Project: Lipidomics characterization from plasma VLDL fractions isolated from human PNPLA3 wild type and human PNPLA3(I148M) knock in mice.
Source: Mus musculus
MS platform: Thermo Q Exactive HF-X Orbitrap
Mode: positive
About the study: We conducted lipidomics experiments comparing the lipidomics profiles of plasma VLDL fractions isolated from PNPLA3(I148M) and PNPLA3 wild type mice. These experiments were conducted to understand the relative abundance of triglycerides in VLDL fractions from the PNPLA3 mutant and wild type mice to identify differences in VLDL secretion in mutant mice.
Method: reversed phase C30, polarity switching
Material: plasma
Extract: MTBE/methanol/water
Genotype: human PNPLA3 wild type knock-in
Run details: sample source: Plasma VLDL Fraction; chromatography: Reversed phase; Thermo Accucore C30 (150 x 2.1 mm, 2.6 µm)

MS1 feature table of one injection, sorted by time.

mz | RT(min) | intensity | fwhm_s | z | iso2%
409.3120 | 21.84 | 3.7e5 | 91 | - | -
210.0850 | 21.84 | 1.9e5 | 32 | - | -
740.5772 | 21.84 | 1.8e5 | 7 | - | -
420.3317 | 21.84 | 1.4e5 | 11 | - | -
355.2453 | 21.84 | 1.0e5 | 8 | - | -
993.0680 | 21.87 | 1.2e5 | 6 | - | -
229.1048 | 21.89 | 2.1e5 | 33 | - | -
392.2879 | 21.89 | 1.2e5 | 7 | - | -
243.1703 | 21.89 | 1.1e5 | 11 | - | -
335.9781 | 21.90 | 1.4e5 | 47 | - | -
341.2298 | 21.90 | 1.3e5 | 12 | - | -
453.3984 | 21.90 | 1.3e5 | 6 | - | -
476.3067 | 21.90 | 1.3e5 | 7 | - | -
584.4742 | 21.90 | 1.2e5 | 8 | - | -
312.2021 | 21.90 | 1.2e5 | 3 | - | -
864.8020 | 21.92 | 4.0e5 | 6 | 1 | -
685.4360 | 21.92 | 3.9e5 | 89 | - | -
259.1400 | 21.92 | 2.7e5 | 234 | - | -
705.5907 | 21.92 | 2.6e5 | 62 | - | -
814.7148 | 21.92 | 2.5e5 | 64 | 1 | -
675.6588 | 21.92 | 2.0e5 | 22 | - | -
245.1360 | 21.92 | 1.8e5 | 54 | - | -
263.0815 | 21.92 | 1.2e5 | 6 | - | -
281.1597 | 21.93 | 1.8e5 | 15 | - | -
419.3151 | 21.93 | 1.7e5 | 5 | - | -
213.1710 | 21.93 | 1.7e5 | 15 | - | -
258.1560 | 21.93 | 1.2e5 | 12 | - | -
918.8461 | 21.95 | 2.2e5 | 8 | - | -
563.5338 | 21.95 | 2.0e5 | 82 | - | -
524.3673 | 21.96 | 1.7e5 | 60 | - | -
311.1446 | 21.96 | 1.6e5 | 31 | - | -
293.1969 | 21.96 | 1.5e5 | 21 | - | -
309.1534 | 21.96 | 1.5e5 | 9 | - | -
257.1359 | 21.96 | 1.3e5 | 11 | - | -
296.2074 | 21.96 | 1.3e5 | 11 | - | -
369.3510 | 21.97 | 3.6e5 | 7 | - | -
230.1751 | 21.99 | 1.5e5 | 12 | - | -
735.6378 | 21.99 | 1.4e5 | 17 | - | -
225.2074 | 21.99 | 1.4e5 | 17 | - | -
222.1713 | 21.99 | 1.3e5 | 8 | - | -
216.1595 | 21.99 | 1.2e5 | 8 | - | -
331.2092 | 22.00 | 1.6e5 | 9 | - | -
252.1810 | 22.00 | 1.4e5 | 7 | - | -
717.7239 | 22.02 | 2.4e5 | 51 | - | -
279.1577 | 22.02 | 1.6e5 | 24 | - | -
212.1587 | 22.02 | 1.1e5 | 9 | - | -
344.1761 | 22.03 | 3.5e5 | 86 | - | -
761.6701 | 22.03 | 3.2e5 | 48 | - | -
266.1728 | 22.03 | 3.1e5 | 86 | - | -
443.3342 | 22.03 | 2.8e5 | 81 | - | -
751.6327 | 22.03 | 2.0e5 | 58 | - | -
207.1492 | 22.03 | 1.9e5 | 16 | - | -
325.2597 | 22.03 | 1.6e5 | 11 | - | -
589.6036 | 22.03 | 1.6e5 | 21 | - | -
204.1239 | 22.03 | 1.6e5 | 17 | - | -
757.6924 | 22.03 | 1.5e5 | 22 | - | -
263.1866 | 22.03 | 1.4e5 | 18 | - | -
215.1389 | 22.03 | 1.4e5 | 11 | - | -
673.6971 | 22.05 | 2.3e5 | 68 | - | -
740.7023 | 22.05 | 2.1e5 | 83 | - | -
267.1567 | 22.05 | 1.8e5 | 39 | - | -
638.6275 | 22.05 | 1.6e5 | 15 | - | -
404.3312 | 22.05 | 1.6e5 | 11 | - | -
240.1079 | 22.05 | 1.3e5 | 24 | - | -
311.1827 | 22.06 | 1.5e5 | 11 | - | -
499.4035 | 22.06 | 1.4e5 | 8 | - | -
909.7887 | 22.08 | 3.4e5 | 6 | 1 | -
975.8700 | 22.08 | 2.5e5 | 5 | - | -
261.1961 | 22.08 | 1.7e5 | 21 | - | -
301.1261 | 22.08 | 1.4e5 | 25 | - | -
801.4947 | 22.08 | 1.4e5 | 8 | - | -
956.8645 | 22.09 | 3.3e5 | 6 | 1 | -
686.4394 | 22.09 | 1.9e5 | 63 | - | -
365.1923 | 22.09 | 1.8e5 | 40 | - | -
815.7169 | 22.09 | 1.6e5 | 10 | - | -
218.1082 | 22.09 | 1.2e5 | 3 | - | -
372.2802 | 22.11 | 1.7e5 | 17 | - | -
277.2020 | 22.11 | 1.6e5 | 19 | - | -
240.1451 | 22.11 | 1.3e5 | 5 | - | -
883.7730 | 22.12 | 3.0e5 | 4 | - | -
309.1534 | 22.12 | 1.5e5 | 8 | - | -
378.3211 | 22.12 | 1.5e5 | 22 | - | -
278.1601 | 22.12 | 1.3e5 | 7 | - | -
393.2978 | 22.12 | 1.3e5 | 6 | - | -
419.3150 | 22.14 | 1.7e5 | 19 | - | -
577.5696 | 22.14 | 1.6e5 | 11 | - | -
549.4820 | 22.14 | 1.2e5 | 10 | - | -
440.3851 | 22.15 | 1.3e5 | 14 | - | -
340.3321 | 22.16 | 2.1e5 | 190 | - | -
384.3471 | 22.16 | 1.8e5 | 34 | - | -
549.5374 | 22.16 | 1.7e5 | 22 | - | -
258.1561 | 22.16 | 1.5e5 | 15 | - | -
293.2086 | 22.16 | 1.5e5 | 17 | - | -
453.3979 | 22.16 | 1.5e5 | 12 | - | -
309.2033 | 22.16 | 1.5e5 | 20 | - | -
229.1914 | 22.16 | 1.4e5 | 11 | - | -
354.2850 | 22.16 | 1.4e5 | 36 | - | -
251.1253 | 22.16 | 1.3e5 | 28 | - | -
675.6582 | 22.18 | 1.5e5 | 6 | - | -
275.1466 | 22.19 | 1.6e5 | 12 | - | -
429.3185 | 22.19 | 1.5e5 | 6 | - | -
252.1809 | 22.21 | 1.2e5 | 5 | - | -
338.2173 | 22.22 | 1.8e5 | 45 | - | -
218.1080 | 22.22 | 1.7e5 | 5 | - | -
224.8968 | 22.22 | 1.4e5 | 8 | - | -
230.1751 | 22.22 | 1.4e5 | 8 | - | -
269.2107 | 22.22 | 1.3e5 | 9 | - | -
327.1778 | 22.24 | 1.6e5 | 13 | - | -
674.6199 | 22.24 | 1.6e5 | 8 | - | -
329.1568 | 22.24 | 1.5e5 | 21 | - | -
407.3349 | 22.24 | 1.4e5 | 17 | - | -
220.1056 | 22.25 | 1.7e5 | 22 | - | -
440.3138 | 22.25 | 1.6e5 | 41 | - | -
381.3403 | 22.25 | 1.5e5 | 30 | - | -
339.1775 | 22.25 | 1.4e5 | 11 | - | -
368.3158 | 22.25 | 1.3e5 | 8 | - | -
202.1437 | 22.27 | 3.5e5 | 368 | - | -
331.2091 | 22.27 | 2.1e5 | 37 | - | -
364.3054 | 22.27 | 1.4e5 | 9 | - | -
336.2016 | 22.27 | 1.3e5 | 8 | - | -
204.1594 | 22.28 | 2.2e5 | 242 | - | -
373.1831 | 22.28 | 1.8e5 | 21 | - | -
356.2851 | 22.28 | 1.7e5 | 26 | - | -
740.5788 | 22.28 | 1.7e5 | 3 | - | -
225.2072 | 22.28 | 1.5e5 | 6 | - | -
392.2880 | 22.28 | 1.5e5 | 25 | - | -
283.2243 | 22.30 | 3.0e5 | 89 | - | -
270.1424 | 22.30 | 2.1e5 | 85 | - | -
496.3848 | 22.30 | 1.5e5 | 28 | - | -
371.1019 | 22.30 | 1.2e5 | 7 | - | -
311.2556 | 22.31 | 1.9e5 | 31 | - | -
245.1607 | 22.31 | 1.3e5 | 19 | - | -
240.1452 | 22.31 | 1.3e5 | 11 | - | -
769.6911 | 22.32 | 2.0e5 | 7 | - | -
255.2178 | 22.32 | 1.9e5 | 61 | - | -
210.0850 | 22.32 | 1.9e5 | 26 | - | -
217.1196 | 22.32 | 1.7e5 | 11 | - | -
212.1393 | 22.32 | 1.5e5 | 5 | - | -
748.5239 | 22.34 | 3.1e5 | 293 | - | -
701.7291 | 22.34 | 1.7e5 | 25 | - | -
207.1492 | 22.35 | 1.8e5 | 12 | - | -
729.7595 | 22.35 | 1.5e5 | 5 | - | -
295.2491 | 22.37 | 1.8e5 | 46 | - | -
549.4815 | 22.37 | 1.6e5 | 14 | - | -
547.2885 | 22.37 | 1.6e5 | 11 | - | -
224.1499 | 22.37 | 1.4e5 | 15 | - | -
308.2431 | 22.38 | 2.4e5 | 390 | - | -
743.6777 | 22.38 | 2.1e5 | 80 | - | -
337.2342 | 22.38 | 1.7e5 | 87 | - | -
475.3933 | 22.38 | 1.6e5 | 9 | - | -
212.1757 | 22.38 | 1.5e5 | 38 | - | -
263.1115 | 22.38 | 1.2e5 | 8 | - | -
339.1774 | 22.38 | 1.1e5 | 6 | - | -
759.6732 | 22.40 | 3.7e5 | 71 | - | -
266.1964 | 22.40 | 2.2e5 | 92 | - | -
294.9388 | 22.40 | 1.5e5 | 18 | - | -
238.1912 | 22.40 | 1.4e5 | 10 | - | -
226.1549 | 22.40 | 1.3e5 | 9 | - | -
726.6114 | 22.41 | 2.8e5 | 87 | - | -
341.2297 | 22.41 | 1.8e5 | 20 | - | -
518.2599 | 22.41 | 1.7e5 | 65 | - | -
420.3318 | 22.41 | 1.6e5 | 35 | - | -
288.1300 | 22.41 | 1.5e5 | 31 | - | -
310.1121 | 22.41 | 1.3e5 | 8 | - | -
266.2225 | 22.41 | 1.3e5 | 19 | - | -
349.2825 | 22.43 | 1.3e5 | 7 | - | -
1071.9396 | 22.44 | 1.9e5 | 57 | - | -
311.1446 | 22.44 | 1.6e5 | 23 | - | -
932.8647 | 22.46 | 3.6e5 | 8 | 1 | -
378.3209 | 22.46 | 1.7e5 | 15 | - | -
277.2019 | 22.46 | 1.5e5 | 17 | - | -
321.2643 | 22.46 | 1.5e5 | 11 | - | -
746.7589 | 22.46 | 1.4e5 | 6 | - | -
257.1358 | 22.46 | 1.3e5 | 6 | - | -
215.1389 | 22.46 | 1.2e5 | 9 | - | -
213.1096 | 22.47 | 3.8e5 | 88 | - | -
341.2661 | 22.47 | 3.8e5 | 90 | - | -
994.0714 | 22.47 | 1.9e5 | 21 | - | -
765.7195 | 22.47 | 1.8e5 | 53 | - | -
252.1450 | 22.47 | 1.3e5 | 20 | - | -
447.3446 | 22.47 | 1.2e5 | 5 | - | -
937.0051 | 22.49 | 1.5e5 | 31 | - | -
361.0333 | 22.49 | 1.2e5 | 8 | - | -
341.1569 | 22.50 | 1.7e5 | 49 | - | -
547.2887 | 22.50 | 1.6e5 | 5 | - | -
830.7094 | 22.50 | 1.6e5 | 17 | - | -
229.1047 | 22.50 | 1.4e5 | 17 | - | -
205.0748 | 22.50 | 1.4e5 | 11 | - | -
723.5225 | 22.50 | 1.2e5 | 9 | - | -
227.1001 | 22.51 | 3.7e5 | 190 | - | -
766.7176 | 22.51 | 2.6e5 | 83 | - | -
725.6879 | 22.51 | 2.2e5 | 150 | - | -
265.1269 | 22.51 | 2.2e5 | 82 | - | -
204.1240 | 22.51 | 2.1e5 | 27 | - | -
343.2456 | 22.51 | 1.7e5 | 60 | - | -
815.7173 | 22.51 | 1.5e5 | 16 | - | -
773.7860 | 22.51 | 1.5e5 | 18 | - | -
372.2801 | 22.51 | 1.3e5 | 13 | - | -
419.3143 | 22.51 | 1.3e5 | 4 | - | -
619.5967 | 22.51 | 1.2e5 | 15 | - | -
